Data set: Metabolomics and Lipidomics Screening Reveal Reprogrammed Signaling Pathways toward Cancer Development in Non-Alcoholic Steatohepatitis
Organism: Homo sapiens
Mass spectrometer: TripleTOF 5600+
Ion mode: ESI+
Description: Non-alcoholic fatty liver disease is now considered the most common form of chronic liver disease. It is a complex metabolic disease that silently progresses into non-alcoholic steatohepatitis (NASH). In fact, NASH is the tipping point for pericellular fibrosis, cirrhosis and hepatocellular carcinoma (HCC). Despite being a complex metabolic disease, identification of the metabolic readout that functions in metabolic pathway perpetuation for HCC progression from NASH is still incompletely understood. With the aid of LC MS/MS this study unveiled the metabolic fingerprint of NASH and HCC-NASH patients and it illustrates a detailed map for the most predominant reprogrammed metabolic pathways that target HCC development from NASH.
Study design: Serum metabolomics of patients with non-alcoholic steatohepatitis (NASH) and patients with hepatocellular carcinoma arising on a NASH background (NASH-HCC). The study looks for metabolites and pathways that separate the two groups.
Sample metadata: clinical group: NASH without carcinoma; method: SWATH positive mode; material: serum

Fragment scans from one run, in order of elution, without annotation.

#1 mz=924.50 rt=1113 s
(546.3355) 100 / (548.3183) 36 / (547.3424) 34 / (904.5197) 34 / (905.5254) 26 / (906.5091) 22 / (464.3141) 15 / (586.3270) 12 / (907.7115) 10 / (487.2602) 8 / (549.3229) 8 / (607.2254) 8 / (397.1502) 7 / (530.3664) 7 / (906.2768) 6 / (910.6786) 6 / (907.5219) 6 / (908.5222) 5 / (488.2929) 5 / (489.2492) 5 / (908.7255) 5 / (400.3506) 4 / (466.3313) 4 / (922.0261) 4 / (904.2159) 4 / (918.5875) 4 / (529.0547) 4 / (587.3262) 4

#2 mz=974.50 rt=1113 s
(546.3326) 100 / (508.3735) 63 / (548.3151) 44 / (547.3367) 37 / (510.3620) 28 / (509.3831) 20 / (397.1586) 20 / (964.4813) 20 / (967.4828) 18 / (958.3865) 14 / (540.2312) 13 / (965.1733) 13 / (962.4846) 13 / (956.3912) 10 / (487.2666) 10 / (963.5195) 10 / (607.2361) 10 / (608.2418) 10 / (961.4714) 10 / (586.3231) 9 / (971.6761) 9 / (651.2520) 9 / (560.3201) 8 / (965.6082) 7 / (972.3715) 7 / (530.3527) 7 / (972.6841) 7 / (961.3803) 7

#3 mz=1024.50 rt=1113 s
(546.3320) 100 / (1015.7518) 59 / (548.3149) 45 / (1016.7683) 42 / (1017.7254) 42 / (547.3351) 33 / (1019.7161) 22 / (1018.7224) 21 / (397.1479) 17 / (508.3808) 16 / (549.3243) 15 / (1004.4762) 15 / (651.2629) 14 / (540.2192) 13 / (1013.5458) 11 / (381.1760) 10 / (1005.6452) 10 / (1020.7020) 9 / (1007.1597) 9 / (1010.5999) 9 / (1003.1733) 9 / (1018.4625) 8 / (701.4258) 8 / (530.3589) 8 / (1021.1171) 8 / (1016.5914) 8 / (550.3046) 8 / (1009.6618) 8

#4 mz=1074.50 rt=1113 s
(1055.6779) 100 / (1053.7019) 94 / (546.3322) 94 / (1054.7106) 62 / (548.3122) 48 / (1056.6938) 40 / (1057.6835) 37 / (547.3323) 28 / (1067.6792) 23 / (739.3666) 15 / (1069.6736) 14 / (397.1584) 12 / (1068.6965) 12 / (1053.3674) 12 / (1058.6638) 12 / (549.3099) 11 / (1052.3955) 11 / (560.3079) 11 / (1059.6864) 10 / (741.5338) 10 / (1071.5959) 10 / (755.3351) 9 / (1072.5740) 9 / (1050.6407) 8 / (1068.5238) 8 / (1054.4045) 8 / (1052.7074) 8 / (1070.5820) 7

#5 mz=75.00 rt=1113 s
(59.0493) 100 / (58.8751) 11 / (53.0015) 11 / (69.0442) 11 / (53.0386) 9 / (60.0475) 8 / (65.0391) 7 / (58.0630) 6 / (73.0640) 6 / (61.0393) 5 / (58.0374) 5 / (70.0655) 5 / (55.0522) 4 / (61.0283) 3

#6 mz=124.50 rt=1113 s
(118.0874) 100 / (59.0495) 51 / (58.0658) 36 / (122.0948) 25 / (65.0387) 24 / (91.0537) 24 / (115.0515) 22 / (119.0870) 22 / (59.0738) 20 / (121.0270) 19 / (77.0404) 18 / (73.0650) 13 / (67.0563) 13 / (72.0804) 11 / (58.0293) 10 / (117.0709) 10 / (116.0630) 9 / (109.0115) 9 / (121.0907) 8 / (70.0673) 8 / (55.0541) 8 / (107.0707) 8 / (103.9590) 8 / (93.0609) 8 / (100.0753) 7 / (86.0981) 7 / (51.0238) 7 / (53.0398) 6

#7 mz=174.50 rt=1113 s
(158.1530) 100 / (149.0246) 38 / (91.0525) 33 / (153.0720) 29 / (105.0690) 24 / (129.0685) 23 / (93.0694) 21 / (135.0428) 21 / (158.0971) 21 / (135.1079) 21 / (141.0684) 21 / (131.0851) 20 / (163.0413) 20 / (159.1075) 20 / (115.0550) 19 / (121.0286) 19 / (102.0896) 19 / (157.0940) 18 / (73.0640) 18 / (119.0850) 18 / (155.0834) 17 / (79.0535) 16 / (77.0393) 16 / (159.0789) 16 / (143.0851) 16 / (162.1158) 15 / (107.0843) 15 / (81.0713) 14

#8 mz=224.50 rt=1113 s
(205.1575) 100 / (149.0223) 100 / (189.1635) 68 / (93.0691) 61 / (145.0997) 58 / (129.0701) 49 / (133.1006) 47 / (219.1701) 40 / (159.0655) 40 / (91.0533) 38 / (105.0703) 35 / (119.0848) 34 / (222.1153) 33 / (117.0681) 31 / (67.0543) 31 / (220.1808) 27 / (189.1263) 27 / (177.0566) 26 / (161.0954) 26 / (81.0679) 25 / (177.1303) 24 / (79.0546) 24 / (121.0995) 23 / (191.1776) 23 / (141.0013) 22 / (165.0557) 22 / (175.1466) 21 / (131.0842) 21

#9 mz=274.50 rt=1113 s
(149.0217) 100 / (267.2096) 15 / (129.0680) 11 / (150.0248) 9 / (270.3146) 8 / (145.0979) 8 / (131.0836) 7 / (256.3002) 6 / (183.1160) 6 / (157.0993) 6 / (205.0863) 5 / (159.0778) 5 / (141.0684) 5 / (197.1326) 5 / (241.1975) 4 / (155.0816) 4 / (201.0448) 4 / (189.1669) 4 / (268.2152) 4 / (173.0942) 4 / (169.1005) 4 / (57.0686) 4 / (253.2165) 3 / (201.1605) 3 / (185.1280) 3 / (161.0959) 3 / (143.0848) 3 / (171.1128) 3

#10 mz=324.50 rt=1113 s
(303.2292) 100 / (304.2341) 74 / (131.0840) 67 / (145.0992) 47 / (119.0842) 46 / (285.2197) 44 / (105.0675) 35 / (117.0679) 34 / (91.0524) 31 / (129.0679) 29 / (81.0685) 29 / (157.0999) 29 / (133.0998) 28 / (267.2091) 27 / (201.1264) 27 / (67.0529) 25 / (183.1161) 24 / (159.1158) 23 / (95.0839) 23 / (93.0680) 22 / (175.1461) 19 / (219.1375) 19 / (173.1303) 17 / (169.1003) 17 / (143.0846) 17 / (233.1528) 17 / (187.1114) 16 / (141.0681) 16

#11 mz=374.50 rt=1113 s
(359.1996) 100 / (360.2043) 38 / (85.0293) 28 / (361.2009) 17 / (163.0751) 17 / (335.2813) 15 / (341.2727) 13 / (365.2036) 10 / (149.0240) 8 / (303.2373) 6 / (129.0648) 5 / (285.2206) 5 / (362.1978) 5 / (133.0840) 4 / (89.0597) 3 / (357.2665) 3 / (367.2251) 3

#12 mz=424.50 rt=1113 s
(400.3437) 100 / (401.3482) 49 / (85.0281) 22 / (185.1168) 14 / (402.3480) 10 / (341.2705) 9 / (417.2634) 7 / (381.1817) 5 / (315.2521) 5 / (112.8960) 4 / (418.2659) 3 / (409.2947) 3

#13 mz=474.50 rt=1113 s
(464.3150) 100 / (465.3202) 43 / (292.3004) 37 / (310.3118) 24 / (446.3021) 21 / (466.3270) 20 / (293.3026) 11 / (184.0727) 8 / (341.0162) 7 / (451.3626) 5 / (311.3107) 5 / (447.3099) 5 / (445.1260) 5 / (390.2787) 5 / (461.2880) 5 / (397.1537) 5 / (467.3356) 4 / (468.3919) 4 / (429.0827) 4 / (468.3143) 4 / (448.3171) 4 / (443.2605) 4 / (112.8959) 3 / (104.1068) 3

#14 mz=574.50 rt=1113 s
(560.3148) 100 / (512.4179) 97 / (563.2104) 61 / (556.4417) 49 / (562.3217) 49 / (570.3600) 40 / (553.3176) 39 / (489.3192) 37 / (495.3902) 36 / (561.3226) 36 / (513.4217) 34 / (550.3292) 34 / (508.3730) 34 / (572.3659) 34 / (559.3878) 30 / (527.2586) 29 / (104.1073) 28 / (501.2424) 24 / (133.0870) 21 / (557.4438) 21 / (539.4175) 20 / (571.3596) 20 / (554.3286) 18 / (550.3802) 18 / (184.0744) 17 / (564.2180) 17 / (563.3370) 17 / (564.4397) 16

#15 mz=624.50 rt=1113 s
(605.4583) 100 / (620.4403) 74 / (606.4659) 51 / (607.2347) 50 / (621.4395) 47 / (556.4421) 45 / (546.3349) 38 / (610.1846) 37 / (355.0700) 26 / (611.1860) 22 / (612.1869) 20 / (603.4092) 19 / (557.4495) 15 / (533.3474) 15 / (548.3180) 14 / (600.4616) 14 / (622.4359) 11 / (601.4643) 10 / (608.2343) 10 / (587.4463) 10 / (607.4630) 10 / (609.2307) 10 / (539.4225) 10 / (604.4193) 9 / (613.1852) 8 / (133.0847) 8 / (547.3361) 8 / (530.3538) 7

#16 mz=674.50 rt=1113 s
(381.1825) 100 / (343.2263) 81 / (664.4681) 63 / (651.2579) 53 / (365.2080) 50 / (359.2006) 39 / (665.4641) 36 / (600.4663) 30 / (344.2303) 26 / (303.2331) 21 / (546.3298) 18 / (652.2636) 18 / (397.1522) 17 / (653.2587) 13 / (366.2128) 12 / (647.4460) 12 / (577.3770) 12 / (601.4696) 10 / (343.1080) 9 / (360.2070) 8 / (184.0749) 7 / (429.0945) 7 / (583.4420) 7 / (666.4689) 7 / (304.2396) 6 / (361.1929) 6 / (547.3519) 5 / (665.3918) 5

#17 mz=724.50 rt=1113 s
(397.1528) 100 / (381.1795) 82 / (703.5768) 39 / (184.0724) 29 / (398.1550) 29 / (382.1831) 23 / (704.5767) 19 / (708.4802) 18 / (399.1532) 18 / (701.4048) 9 / (383.1793) 9 / (709.4848) 7 / (705.5788) 6 / (644.4879) 6 / (702.4233) 4 / (621.3920) 3

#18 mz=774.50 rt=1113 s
(184.0737) 100 / (760.5858) 81 / (397.1547) 68 / (464.3093) 43 / (755.3380) 39 / (761.5930) 36 / (758.5704) 27 / (756.5500) 24 / (752.5090) 22 / (756.3478) 20 / (546.3286) 19 / (753.5201) 18 / (688.5112) 13 / (398.1596) 13 / (757.5629) 13 / (757.3491) 13 / (759.2213) 13 / (759.5695) 12 / (758.2222) 12 / (465.3199) 10 / (547.3375) 9 / (768.5553) 9 / (399.1547) 9 / (471.0915) 8 / (762.5880) 8 / (185.0727) 8 / (769.5825) 8 / (770.1267) 7

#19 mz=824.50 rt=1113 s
(530.3612) 100 / (806.5703) 64 / (807.5804) 29 / (810.5947) 27 / (184.0739) 22 / (546.3334) 17 / (808.5720) 16 / (531.3620) 16 / (811.6091) 15 / (397.1548) 12 / (822.5505) 11 / (818.4986) 11 / (524.2551) 10 / (804.5380) 8 / (813.3177) 8 / (820.5304) 7 / (821.5236) 7 / (809.6094) 7 / (819.4881) 7 / (548.3240) 7 / (471.2892) 6 / (547.3454) 6 / (817.4838) 5 / (487.2791) 5 / (508.3826) 5 / (528.3482) 5 / (814.3344) 5 / (800.5199) 5

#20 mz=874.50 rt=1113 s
(546.3369) 100 / (530.3602) 56 / (548.3221) 35 / (547.3381) 31 / (531.3632) 24 / (532.3468) 17 / (540.2256) 15 / (872.5859) 9 / (487.2601) 8 / (549.3212) 7 / (397.1588) 7 / (871.3900) 5 / (533.3424) 5 / (529.0468) 4 / (488.2711) 4 / (861.5139) 4 / (563.2040) 4 / (531.0352) 4 / (867.4747) 4 / (541.2281) 4 / (854.5790) 3 / (850.6130) 3 / (471.2889) 3 / (570.3700) 3 / (489.2467) 3 / (866.4623) 3 / (856.6168) 3 / (544.3377) 3

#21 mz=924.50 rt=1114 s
(546.3343) 100 / (548.3201) 35 / (904.5177) 33 / (547.3331) 32 / (905.5237) 26 / (906.5101) 21 / (907.7233) 12 / (908.5342) 11 / (464.3178) 11 / (586.3261) 11 / (549.3332) 8 / (560.3073) 7 / (908.7157) 7 / (907.5385) 7 / (487.2609) 7 / (400.3476) 6 / (530.3562) 6 / (902.5019) 6 / (921.9926) 5 / (920.4903) 5 / (916.4537) 5 / (919.5026) 5 / (902.4329) 5 / (540.2332) 5 / (397.1591) 5 / (607.2240) 5 / (917.4438) 4 / (588.3277) 4

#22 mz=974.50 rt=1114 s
(546.3337) 100 / (548.3172) 40 / (547.3352) 37 / (508.3709) 35 / (956.3629) 25 / (965.4332) 19 / (964.4657) 18 / (963.4767) 17 / (397.1626) 14 / (510.3703) 14 / (509.3746) 13 / (530.3633) 13 / (549.3212) 13 / (962.4786) 12 / (968.6086) 12 / (952.3901) 12 / (969.6265) 9 / (957.3911) 9 / (959.4462) 9 / (545.0115) 9 / (966.5351) 8 / (972.6840) 8 / (540.2117) 8 / (972.5056) 7 / (971.6582) 7 / (958.4710) 7 / (607.2358) 6 / (961.4590) 6

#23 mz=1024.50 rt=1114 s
(546.3328) 100 / (1015.7487) 91 / (1017.7275) 71 / (1016.7416) 66 / (548.3166) 42 / (547.3397) 34 / (508.3763) 27 / (1018.7311) 26 / (1019.7256) 19 / (1022.4473) 15 / (530.3630) 13 / (1021.5973) 13 / (540.2213) 12 / (397.1528) 12 / (1006.6528) 10 / (651.2599) 9 / (549.3264) 9 / (1013.6183) 9 / (1009.6484) 9 / (1003.4556) 9 / (1005.5482) 9 / (1004.7144) 9 / (1001.4050) 8 / (587.3388) 8 / (560.3115) 7 / (1009.5623) 7 / (586.3187) 7 / (723.3931) 7

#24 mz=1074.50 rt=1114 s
(546.3323) 100 / (1053.7021) 85 / (1055.7067) 57 / (548.3165) 55 / (1054.7100) 36 / (547.3374) 26 / (1057.7043) 23 / (1056.6882) 20 / (739.3815) 19 / (755.3530) 14 / (1071.6189) 13 / (397.1550) 13 / (741.5407) 13 / (549.3298) 13 / (1052.6892) 12 / (1052.6293) 12 / (1072.5940) 11 / (1054.3955) 11 / (1067.7018) 10 / (1058.7042) 10 / (586.3232) 10 / (1070.6669) 10 / (1070.5836) 9 / (1059.6260) 9 / (1050.6970) 9 / (740.3779) 8 / (1051.6838) 8 / (757.3727) 7

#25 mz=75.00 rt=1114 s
(59.0503) 100 / (53.0033) 13 / (69.0443) 12 / (60.0541) 9 / (53.0382) 8 / (61.0331) 7 / (72.0823) 7 / (65.0417) 5 / (55.0557) 4 / (67.0565) 4 / (50.0156) 4 / (70.0679) 3 / (51.0225) 3

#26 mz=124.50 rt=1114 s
(118.0874) 100 / (58.0658) 56 / (59.0503) 42 / (65.0395) 30 / (115.0575) 29 / (91.0557) 22 / (59.0739) 19 / (72.0805) 14 / (121.0331) 13 / (122.0968) 13 / (106.0656) 12 / (79.0536) 12 / (73.0667) 12 / (89.0365) 12 / (77.0403) 11 / (93.0568) 11 / (109.0691) 10 / (93.0328) 9 / (116.0748) 9 / (67.0546) 8 / (81.0697) 8 / (60.0473) 8 / (119.0919) 7 / (105.0682) 7 / (92.0572) 7 / (114.0922) 7 / (108.0777) 6 / (86.0621) 6

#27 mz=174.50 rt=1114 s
(158.1524) 100 / (149.0220) 71 / (91.0531) 50 / (105.0680) 48 / (131.0832) 41 / (135.0438) 33 / (141.0682) 28 / (129.0671) 25 / (119.0838) 25 / (117.0661) 23 / (130.0696) 23 / (145.0934) 22 / (155.0863) 21 / (93.0670) 21 / (128.0613) 21 / (157.0921) 21 / (163.0405) 20 / (73.0630) 20 / (121.0265) 20 / (77.0374) 19 / (115.0540) 18 / (133.0628) 18 / (102.0899) 18 / (170.0987) 18 / (57.0693) 17 / (152.0606) 17 / (133.1001) 17 / (105.0313) 17

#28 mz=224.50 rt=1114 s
(149.0217) 100 / (205.1587) 65 / (131.0830) 34 / (189.1642) 34 / (159.0643) 32 / (91.0526) 29 / (129.0692) 28 / (105.0681) 28 / (133.0992) 26 / (145.1005) 25 / (220.1752) 22 / (117.0663) 22 / (93.0693) 22 / (177.0558) 21 / (211.1704) 20 / (203.1465) 20 / (217.1036) 20 / (141.0013) 19 / (128.0615) 19 / (81.0684) 19 / (69.0699) 18 / (219.1716) 18 / (67.0534) 18 / (57.0694) 17 / (193.1582) 16 / (147.1173) 16 / (135.1144) 16 / (77.0380) 16

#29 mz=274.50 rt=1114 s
(149.0229) 100 / (267.2116) 18 / (129.0695) 11 / (150.0248) 11 / (131.0858) 9 / (256.2980) 7 / (145.1007) 5 / (169.1010) 5 / (159.0792) 5 / (189.1638) 5 / (270.3165) 5 / (205.0836) 5 / (141.0721) 4 / (183.1158) 4 / (171.1159) 4 / (257.1867) 4 / (157.0997) 4 / (57.0697) 4 / (241.1943) 4 / (271.3144) 3 / (133.0971) 3 / (107.0824) 3 / (253.2125) 3 / (201.0468) 3 / (249.1842) 3

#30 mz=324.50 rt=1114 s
(303.2303) 100 / (131.0845) 81 / (304.2351) 67 / (145.1002) 54 / (285.2202) 54 / (119.0846) 50 / (201.1290) 44 / (129.0689) 41 / (105.0686) 37 / (133.1005) 37 / (157.1004) 36 / (267.2109) 35 / (183.1170) 35 / (117.0688) 34 / (159.1156) 33 / (91.0533) 30 / (81.0693) 30 / (175.1467) 27 / (67.0534) 25 / (233.1532) 24 / (169.1010) 23 / (173.1310) 23 / (219.1378) 23 / (141.0694) 23 / (95.0846) 23 / (187.1130) 22 / (161.1313) 21 / (243.2101) 20

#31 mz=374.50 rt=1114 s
(359.1982) 100 / (360.2014) 41 / (85.0287) 28 / (163.0761) 25 / (361.1995) 20 / (341.2712) 17 / (149.0250) 11 / (335.2811) 10 / (365.2077) 7 / (303.2325) 7 / (129.0578) 6 / (362.2021) 5 / (285.2219) 5 / (351.2444) 5 / (133.0902) 5 / (239.2386) 4 / (352.3153) 4 / (365.1487) 4 / (195.1263) 4 / (341.0928) 3 / (89.0594) 3 / (130.0495) 3

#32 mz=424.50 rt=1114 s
(400.3455) 100 / (401.3484) 46 / (85.0298) 20 / (402.3484) 12 / (341.2693) 10 / (381.1828) 7 / (417.2632) 5 / (408.2914) 4

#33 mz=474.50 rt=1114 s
(464.3128) 100 / (465.3176) 34 / (292.2983) 33 / (446.3044) 21 / (466.3262) 20 / (310.3102) 19 / (293.3029) 8 / (184.0733) 7 / (341.0176) 5 / (397.1530) 5 / (445.1188) 5 / (447.3056) 5 / (311.3135) 5 / (390.2798) 5 / (468.3898) 4 / (448.3177) 4 / (451.3627) 4 / (443.2535) 4 / (429.0900) 3 / (461.2877) 3 / (467.3319) 3 / (112.8955) 3

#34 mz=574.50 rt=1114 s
(560.3124) 100 / (512.4198) 89 / (550.3550) 78 / (553.3176) 71 / (563.2119) 51 / (556.4402) 48 / (570.3519) 48 / (527.2552) 46 / (562.3212) 40 / (559.3897) 39 / (561.3193) 38 / (495.3921) 36 / (489.3162) 34 / (513.4163) 31 / (104.1082) 28 / (508.3739) 28 / (572.3712) 25 / (133.0874) 22 / (501.2392) 20 / (511.2775) 20 / (539.4166) 20 / (565.2089) 19 / (551.3247) 18 / (564.2177) 16 / (554.3184) 16 / (565.4437) 14 / (571.3600) 14 / (564.4397) 14

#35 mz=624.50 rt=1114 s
(605.4613) 100 / (620.4400) 65 / (556.4462) 49 / (606.4617) 48 / (607.2334) 36 / (610.1923) 35 / (546.3344) 34 / (355.0709) 30 / (611.1913) 29 / (621.4417) 26 / (607.4586) 21 / (612.1837) 19 / (533.3466) 19 / (603.4092) 17 / (557.4537) 15 / (608.2386) 15 / (600.4678) 14 / (609.2358) 14 / (621.3766) 13 / (548.3178) 12 / (601.4713) 9 / (620.2672) 9 / (604.4161) 8 / (539.4205) 8 / (613.1836) 8 / (356.0750) 8 / (616.1689) 7 / (341.3109) 7

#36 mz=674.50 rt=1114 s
(381.1843) 100 / (664.4658) 69 / (343.2274) 53 / (365.2095) 51 / (651.2611) 48 / (665.4648) 44 / (600.4694) 43 / (359.2017) 34 / (546.3329) 24 / (303.2348) 20 / (653.2678) 17 / (577.3732) 16 / (601.4753) 15 / (397.1585) 15 / (344.2293) 15 / (184.0737) 14 / (652.2673) 12 / (360.2054) 11 / (366.2144) 11 / (429.0845) 9 / (343.1146) 9 / (663.4753) 7 / (540.2344) 7 / (666.4644) 7 / (583.4359) 7 / (647.4420) 7 / (398.1591) 7 / (666.3963) 7

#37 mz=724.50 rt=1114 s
(397.1543) 100 / (381.1800) 90 / (703.5767) 46 / (184.0726) 39 / (382.1839) 30 / (704.5828) 24 / (398.1577) 24 / (708.4874) 20 / (399.1533) 20 / (701.4127) 13 / (383.1784) 11 / (709.4827) 11 / (682.4571) 7 / (644.4911) 6 / (717.3900) 5 / (705.5889) 5 / (400.1570) 4 / (691.4628) 4 / (701.5653) 3 / (666.4819) 3 / (185.0776) 3 / (621.3978) 3

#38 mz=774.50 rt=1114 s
(760.5868) 100 / (184.0740) 100 / (397.1574) 80 / (755.3421) 65 / (752.5097) 46 / (761.5887) 44 / (756.5571) 33 / (758.5599) 33 / (464.3147) 28 / (546.3370) 24 / (756.3594) 22 / (757.3434) 21 / (758.2291) 20 / (757.5587) 20 / (753.5130) 20 / (762.5846) 19 / (759.2328) 19 / (398.1592) 19 / (688.5145) 18 / (759.5758) 16 / (768.5827) 16 / (438.2982) 13 / (399.1501) 12 / (723.4001) 12 / (769.5980) 11 / (465.3151) 10 / (760.2331) 9 / (548.3273) 9

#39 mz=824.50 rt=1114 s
(806.5737) 100 / (530.3602) 83 / (807.5693) 71 / (184.0745) 42 / (810.5966) 40 / (546.3323) 32 / (397.1573) 26 / (817.4757) 24 / (808.5839) 20 / (811.6139) 18 / (818.4835) 15 / (822.5397) 14 / (820.5244) 12 / (524.2549) 12 / (816.2944) 11 / (486.3004) 11 / (471.2837) 11 / (531.3669) 11 / (804.5656) 10 / (815.2866) 10 / (548.3245) 9 / (803.5819) 9 / (821.5416) 8 / (818.5306) 8 / (807.3715) 8 / (819.4999) 8 / (739.3621) 7 / (547.3453) 7

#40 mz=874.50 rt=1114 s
(546.3325) 100 / (530.3581) 54 / (547.3361) 35 / (548.3230) 31 / (531.3578) 18 / (532.3466) 14 / (540.2268) 9 / (872.5712) 9 / (549.3220) 8 / (533.3482) 6 / (397.1538) 6 / (550.3306) 6 / (861.5038) 6 / (487.2537) 5 / (541.2341) 5 / (529.0406) 5 / (471.2865) 5 / (544.3193) 5 / (854.5366) 4 / (850.5990) 4 / (563.2125) 4 / (560.3071) 4 / (399.1582) 3

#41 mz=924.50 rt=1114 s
(546.3348) 100 / (904.5201) 48 / (547.3431) 31 / (548.3206) 27 / (906.5236) 23 / (905.5273) 23 / (586.3321) 15 / (549.3303) 10 / (464.3175) 9 / (397.1544) 8 / (907.5203) 8 / (918.5393) 7 / (607.2478) 7 / (540.2292) 7 / (913.4924) 6 / (465.3143) 6 / (909.7193) 6 / (908.5139) 6 / (587.3364) 6 / (907.7000) 6 / (530.3628) 5 / (922.5128) 5 / (560.3149) 5 / (909.5179) 5 / (912.4707) 5 / (487.2667) 5 / (921.9951) 4 / (916.4674) 4

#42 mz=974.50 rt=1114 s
(546.3320) 100 / (508.3777) 41 / (548.3241) 39 / (547.3383) 31 / (958.4083) 20 / (530.3562) 20 / (509.3806) 19 / (397.1552) 17 / (964.4736) 16 / (963.1643) 16 / (540.2223) 14 / (510.3581) 14 / (962.4684) 13 / (586.3275) 12 / (967.4570) 11 / (966.4614) 10 / (956.3839) 10 / (965.5041) 9 / (965.6180) 9 / (487.2532) 9 / (544.3016) 9 / (502.2621) 8 / (972.8856) 7 / (961.1953) 7 / (957.3680) 7 / (549.3235) 7 / (971.7001) 7 / (359.1982) 7

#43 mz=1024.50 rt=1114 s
(397.1539) 100 / (546.3358) 96 / (1015.7430) 61 / (381.1826) 57 / (547.3273) 44 / (717.3866) 43 / (701.4086) 43 / (1016.7509) 41 / (1017.7260) 40 / (548.3200) 37 / (1018.7318) 29 / (399.1504) 21 / (508.3809) 19 / (702.4145) 18 / (398.1591) 17 / (685.4430) 15 / (382.1842) 15 / (530.3619) 14 / (365.2068) 13 / (1019.7348) 13 / (1020.7104) 12 / (540.2195) 11 / (1015.6171) 11 / (586.3311) 11 / (718.3883) 10 / (1006.6490) 10 / (510.3536) 9 / (723.4070) 9

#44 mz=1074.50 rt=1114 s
(546.3353) 100 / (1053.7061) 76 / (1055.6948) 61 / (1054.7023) 53 / (548.3195) 35 / (1056.6956) 27 / (547.3297) 23 / (739.3748) 21 / (1057.6857) 19 / (397.1575) 17 / (1051.6656) 15 / (586.3256) 14 / (1071.6261) 13 / (740.3838) 13 / (1059.6086) 12 / (1058.6664) 11 / (549.3223) 11 / (755.3510) 10 / (1060.6388) 8 / (1067.6558) 8 / (741.5379) 8 / (756.3595) 8 / (1056.3427) 8 / (742.5374) 8 / (1067.7373) 7 / (757.3495) 7 / (1068.7273) 7 / (1069.2538) 7

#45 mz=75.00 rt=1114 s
(59.0501) 100 / (61.0284) 21 / (53.0029) 18 / (69.0450) 17 / (60.0481) 15 / (65.0409) 10 / (70.0669) 9 / (53.0381) 7 / (60.0792) 6 / (58.0293) 6 / (72.0829) 5 / (62.0204) 4 / (67.0542) 4 / (51.0225) 4 / (73.0657) 3 / (72.0444) 3

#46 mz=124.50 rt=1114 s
(118.0875) 100 / (58.0656) 77 / (59.0499) 45 / (115.0558) 32 / (91.0547) 30 / (65.0405) 22 / (114.0916) 20 / (59.0733) 20 / (79.0552) 20 / (121.0307) 20 / (77.0395) 18 / (73.0655) 18 / (92.0575) 14 / (107.0755) 14 / (103.0576) 12 / (81.0712) 10 / (72.0812) 9 / (60.0471) 9 / (70.0673) 9 / (55.0534) 9 / (57.0700) 9 / (121.0685) 9 / (67.0575) 9 / (116.0582) 9 / (122.0981) 8 / (108.0606) 7 / (74.0616) 7 / (109.0133) 6

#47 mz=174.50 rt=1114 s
(158.1530) 100 / (149.0240) 52 / (105.0688) 32 / (170.0939) 26 / (117.0678) 26 / (135.0429) 26 / (91.0548) 26 / (143.0794) 22 / (162.1089) 22 / (129.0689) 20 / (79.0539) 20 / (157.0987) 20 / (128.0623) 19 / (115.0523) 19 / (135.1072) 19 / (77.0389) 19 / (158.0968) 18 / (116.0618) 17 / (141.0667) 16 / (119.0846) 16 / (159.0893) 16 / (93.0662) 16 / (163.0399) 16 / (152.0626) 15 / (107.0822) 15 / (133.0641) 15 / (107.0485) 14 / (131.0849) 13

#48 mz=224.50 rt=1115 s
(205.1592) 100 / (149.0240) 74 / (189.1646) 50 / (219.1740) 38 / (133.0989) 36 / (91.0540) 34 / (220.1806) 34 / (145.1001) 34 / (105.0679) 30 / (119.0832) 29 / (79.0534) 27 / (121.1005) 27 / (131.0856) 26 / (129.0698) 26 / (207.1670) 25 / (159.0633) 22 / (203.1381) 22 / (217.1023) 21 / (67.0548) 21 / (93.0678) 21 / (206.1646) 21 / (107.0837) 21 / (117.0692) 20 / (95.0844) 20 / (201.1621) 19 / (81.0697) 19 / (157.1006) 18 / (165.0585) 18

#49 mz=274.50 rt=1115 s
(149.0248) 100 / (267.2131) 14 / (129.0708) 11 / (131.0862) 10 / (150.0276) 9 / (145.1013) 8 / (159.0808) 6 / (256.3034) 6 / (270.3199) 5 / (183.1194) 5 / (155.0872) 5 / (205.0911) 5 / (57.0701) 5 / (171.1189) 5 / (141.0711) 5 / (249.1863) 4 / (81.0695) 4 / (95.0856) 4 / (169.1031) 4 / (119.0864) 4 / (201.0473) 4 / (157.1023) 4 / (189.1670) 4 / (121.0282) 3 / (93.0701) 3 / (133.1021) 3 / (185.1362) 3 / (161.0983) 3

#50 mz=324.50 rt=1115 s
(303.2307) 100 / (131.0845) 79 / (304.2352) 66 / (145.1003) 65 / (285.2210) 55 / (119.0847) 52 / (201.1293) 45 / (157.1000) 44 / (129.0689) 43 / (117.0691) 42 / (133.1003) 40 / (105.0687) 39 / (183.1170) 39 / (267.2115) 38 / (91.0532) 32 / (159.1155) 32 / (81.0694) 31 / (67.0538) 28 / (161.1306) 27 / (173.1300) 27 / (175.1472) 26 / (169.1012) 25 / (219.1382) 25 / (93.0691) 24 / (187.1124) 24 / (95.0845) 23 / (143.0851) 23 / (141.0694) 22

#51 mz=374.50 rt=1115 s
(359.1984) 100 / (360.2016) 42 / (85.0274) 26 / (163.0746) 23 / (361.1978) 22 / (341.2667) 12 / (149.0218) 9 / (335.2827) 8 / (365.2077) 8 / (303.2314) 7 / (362.1978) 5 / (133.0834) 5 / (352.3236) 4 / (351.2528) 4 / (239.2377) 3 / (365.1454) 3 / (336.2852) 3 / (129.0575) 3 / (371.2417) 3 / (357.3026) 3
